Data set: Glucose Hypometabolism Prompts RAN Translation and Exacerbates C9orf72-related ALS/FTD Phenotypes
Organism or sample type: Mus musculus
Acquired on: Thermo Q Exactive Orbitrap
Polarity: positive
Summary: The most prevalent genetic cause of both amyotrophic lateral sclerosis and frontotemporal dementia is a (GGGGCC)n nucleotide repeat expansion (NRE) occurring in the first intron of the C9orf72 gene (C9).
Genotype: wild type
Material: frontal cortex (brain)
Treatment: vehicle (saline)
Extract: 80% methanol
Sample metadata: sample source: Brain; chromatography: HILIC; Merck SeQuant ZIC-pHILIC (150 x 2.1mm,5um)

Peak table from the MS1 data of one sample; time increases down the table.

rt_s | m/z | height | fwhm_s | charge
419 | 274.143 | 5.4e4 | 7 | -
419 | 212.148 | 2.6e4 | 12 | -
420 | 137.040 | 3.6e5 | 7 | -
420 | 502.156 | 1.2e5 | 13 | -
420 | 400.181 | 1.1e5 | 16 | -
420 | 849.210 | 8.0e4 | 11 | -
420 | 137.054 | 8.0e4 | 10 | -
420 | 156.138 | 7.1e4 | 43 | -
420 | 370.171 | 6.5e4 | 11 | -
420 | 663.122 | 6.0e4 | 6 | -
420 | 196.096 | 5.0e4 | 17 | -
420 | 207.158 | 2.7e4 | 15 | -
422 | 575.123 | 4.0e5 | 12 | 1
422 | 270.084 | 3.1e5 | 12 | -
422 | 510.179 | 1.8e5 | 9 | 1
422 | 118.094 | 1.6e5 | 11 | -
422 | 258.073 | 1.1e5 | 6 | -
422 | 373.060 | 1.0e5 | 12 | -
422 | 258.130 | 6.7e4 | 12 | -
422 | 119.035 | 6.7e4 | 10 | -
422 | 118.097 | 6.6e4 | 12 | -
422 | 160.061 | 6.5e4 | 10 | -
422 | 382.145 | 6.3e4 | 12 | -
422 | 641.140 | 5.9e4 | 9 | -
422 | 405.157 | 4.5e4 | 7 | -
423 | 202.107 | 2.2e5 | 10 | -
423 | 372.150 | 1.5e5 | 12 | -
423 | 461.209 | 8.0e4 | 6 | -
423 | 124.112 | 6.1e4 | 21 | -
423 | 439.192 | 5.8e4 | 6 | -
423 | 392.104 | 5.0e4 | 11 | -
423 | 255.144 | 4.7e4 | 12 | -
423 | 152.081 | 3.8e4 | 13 | -
423 | 163.136 | 2.6e4 | 10 | -
423 | 313.094 | 2.5e4 | 7 | -
424 | 269.075 | 1.8e5 | 11 | -
424 | 374.163 | 1.4e5 | 10 | -
424 | 581.131 | 1.2e5 | 16 | -
424 | 480.174 | 9.1e4 | 15 | -
424 | 567.134 | 7.8e4 | 9 | -
